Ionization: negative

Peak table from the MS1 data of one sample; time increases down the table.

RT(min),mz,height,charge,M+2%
12.52,120.909,5.1e0,-,-
12.53,159.871,1.0e1,-,-
12.54,134.893,3.2e1,-,-
12.54,161.859,1.4e1,-,-
12.54,162.986,9.6e0,-,-
12.55,134.986,1.1e1,-,-
12.55,143.865,9.1e0,-,-
12.56,114.939,1.0e1,-,-
12.56,118.922,9.5e0,-,-
12.57,311.172,5.7e1,-,-
12.57,207.840,8.1e0,-,-
12.59,713.185,6.1e0,-,-
12.59,353.208,5.1e0,-,-
12.60,137.009,2.8e1,-,-
12.60,168.839,2.6e1,-,-
12.61,206.978,1.5e1,-,-
12.61,297.741,1.0e1,-,-
12.61,135.895,6.1e0,-,-
12.61,395.260,5.1e0,-,-
12.61,297.150,4.1e0,-,-
12.62,100.931,3.3e1,-,-
12.62,312.170,1.6e1,-,-
12.62,136.898,1.1e1,-,-
12.62,157.860,7.1e0,-,-
12.63,162.843,2.7e1,-,-
12.63,407.260,5.1e0,-,-
12.64,112.983,1.3e1,-,-
12.64,143.869,6.1e0,-,-
12.65,164.838,1.1e1,-,-
12.66,197.807,4.2e1,-,-
12.66,406.267,8.7e0,-,-
12.66,113.925,8.1e0,-,-
12.66,368.965,5.1e0,-,-
12.67,117.926,2.6e1,-,-
12.67,134.986,1.0e1,-,-
12.68,197.812,4.2e1,-,-
12.68,206.819,4.1e0,-,-
12.69,250.144,9.7e0,-,-
12.69,118.931,8.6e0,-,-
12.69,183.015,8.1e0,-,-
12.69,120.904,5.1e0,-,-
12.71,170.834,4.4e1,-,-
12.71,486.283,1.9e1,-,-
12.71,102.948,1.8e1,-,-
12.71,113.925,8.1e0,-,-
12.72,135.904,7.1e0,-,-
12.72,318.717,4.1e0,-,-
12.74,309.170,1.6e1,-,-
12.74,353.207,6.1e0,-,-
12.75,134.893,3.6e1,-,-
12.75,160.843,3.5e1,-,-
12.75,162.838,2.5e1,-,-
12.75,125.925,1.5e1,-,-
12.76,325.185,1.8e1,-,-
12.76,162.984,1.0e1,-,-
12.76,178.865,7.1e0,-,-
12.77,159.872,1.2e1,-,-
12.77,189.860,4.1e0,-,-
12.78,103.924,6.1e0,-,-
12.78,118.894,6.1e0,-,-
12.79,197.808,3.5e1,-,-
12.80,195.810,2.6e1,-,-
12.80,101.928,7.1e0,-,-
12.82,311.172,5.6e1,-,-
12.82,127.871,1.5e1,-,-
12.82,141.870,9.1e0,-,-
12.82,104.930,4.9e0,-,-
12.83,153.868,1.0e1,-,-
12.83,177.848,5.1e0,-,-
12.84,299.263,1.8e1,-,-
12.84,409.257,8.1e0,-,-
12.84,250.145,6.1e0,-,-
12.84,113.937,5.1e0,-,-
12.84,128.929,5.1e0,-,-
12.85,137.009,3.0e1,-,-
12.85,172.835,3.5e1,-,-
12.86,125.930,1.6e1,-,-
12.86,270.867,9.1e0,-,-
12.87,405.269,3.5e1,-,-
12.87,102.951,1.2e1,-,-
12.87,174.864,1.1e1,-,-
12.87,178.858,6.6e0,-,-
12.88,168.839,3.3e1,-,-
12.88,406.283,1.2e1,-,-
12.88,339.196,1.2e1,-,-
12.89,163.863,1.6e1,-,-
12.90,135.893,5.1e0,-,-
12.90,120.898,5.1e0,-,-
12.90,205.835,7.5e0,-,-
12.91,174.828,2.7e1,-,-
12.91,162.979,1.1e1,-,-
12.91,118.897,9.5e0,-,-
12.92,183.011,1.2e1,-,-
12.92,128.933,5.1e0,-,-
12.93,325.184,1.5e1,-,-
12.93,407.283,6.1e0,-,-
12.93,324.748,4.1e0,-,-
12.94,100.932,3.7e1,-,-
12.94,141.859,8.1e0,-,-
12.94,183.852,5.8e0,-,-
12.95,112.985,1.1e1,-,-
12.95,713.155,8.1e0,-,-
12.96,299.259,1.8e1,-,-
12.97,170.833,3.8e1,-,-
12.97,172.827,3.0e1,-,-
12.97,199.806,1.9e1,-,-
12.97,125.874,1.4e1,-,-
12.98,160.844,2.5e1,-,-
12.98,162.841,2.3e1,-,-
12.98,162.984,1.1e1,-,-
12.99,114.934,1.5e1,-,-
13.00,127.874,1.1e1,-,-
13.00,134.985,6.1e0,-,-
13.01,170.836,4.1e1,-,-
13.01,339.205,1.0e1,-,-
13.01,101.931,1.2e1,-,-
13.01,138.873,9.1e0,-,-
13.02,137.007,3.8e1,-,-
13.02,134.894,3.3e1,-,-
13.02,199.848,1.2e1,-,-
13.02,182.857,1.1e1,-,-
13.03,117.927,3.2e1,-,-
13.03,406.265,8.6e0,-,-
13.04,174.830,2.0e1,-,-
13.04,178.987,4.1e0,-,-
13.05,136.891,1.7e1,-,-
13.06,125.925,1.4e1,-,-
13.06,163.853,1.1e1,-,-
13.06,159.864,8.1e0,-,-
13.08,299.256,1.8e1,-,-
13.08,176.836,1.0e1,-,-
13.09,311.172,5.7e1,-,-
13.09,180.862,1.2e1,-,-
13.09,112.986,1.0e1,-,-
13.10,117.930,2.5e1,-,-
13.11,264.160,1.0e1,-,-
13.11,101.936,9.0e0,-,-
13.11,128.925,6.1e0,-,-
13.11,344.867,5.1e0,-,-
13.12,709.480,8.1e0,-,-
13.12,198.872,4.1e0,-,-
13.12,132.870,3.0e0,-,-
13.12,117.927,3.1e1,-,-
13.12,178.839,1.1e1,-,-
13.13,263.166,3.1e1,-,-
13.14,125.874,1.5e1,-,-
13.15,137.011,2.8e1,-,-
13.15,102.942,1.6e1,-,-
13.15,151.880,3.0e0,-,-
13.16,134.892,4.2e1,-,-
13.16,168.836,3.3e1,-,-
13.16,157.924,4.1e0,-,-
13.17,172.832,4.4e1,-,-
13.17,195.813,2.6e1,-,-
13.17,103.922,5.1e0,-,-
13.18,170.833,4.4e1,-,-
13.18,164.841,1.1e1,-,-
13.18,112.981,9.2e0,-,-
13.18,128.927,4.1e0,-,-
13.19,199.853,2.4e1,-,-
13.20,160.847,2.1e1,-,-
13.21,183.010,9.1e0,-,-
13.21,153.870,6.1e0,-,-
13.21,132.872,4.1e0,-,-
13.22,172.829,3.7e1,-,-
13.22,195.810,1.7e1,-,-
13.22,208.823,9.1e0,-,-
13.23,264.164,1.1e1,-,-
13.23,113.925,7.4e0,-,-
13.23,127.872,8.1e0,-,-
13.24,486.283,2.5e1,-,-
13.24,174.868,1.3e1,-,-
13.24,161.865,1.1e1,-,-
13.24,146.938,9.0e0,-,-
13.24,421.216,7.1e0,-,-
13.25,144.921,1.1e1,-,-
13.27,710.525,4.1e0,-,-
13.28,125.928,1.5e1,-,-
13.28,199.800,1.4e1,-,-
13.28,112.989,9.1e0,-,-
13.29,311.168,3.9e1,-,-
13.29,339.194,1.2e1,-,-
13.29,120.905,7.7e0,-,-
13.29,164.844,6.1e0,-,-
13.30,199.851,2.3e1,-,-
13.30,118.904,9.1e0,-,-
13.31,112.986,1.4e1,-,-
13.32,162.841,1.6e1,-,-
13.32,182.854,4.1e0,-,-
13.33,114.935,1.7e1,-,-
13.33,206.979,8.1e0,-,-
13.34,128.928,7.1e0,-,-
13.34,157.858,4.1e0,-,-
13.35,208.822,1.0e1,-,-
13.36,117.930,2.5e1,-,-
13.36,325.185,2.3e1,-,-
13.36,339.203,1.0e1,-,-
13.36,421.231,8.1e0,-,-
13.36,306.743,5.5e0,-,-
13.37,199.808,1.5e1,-,-
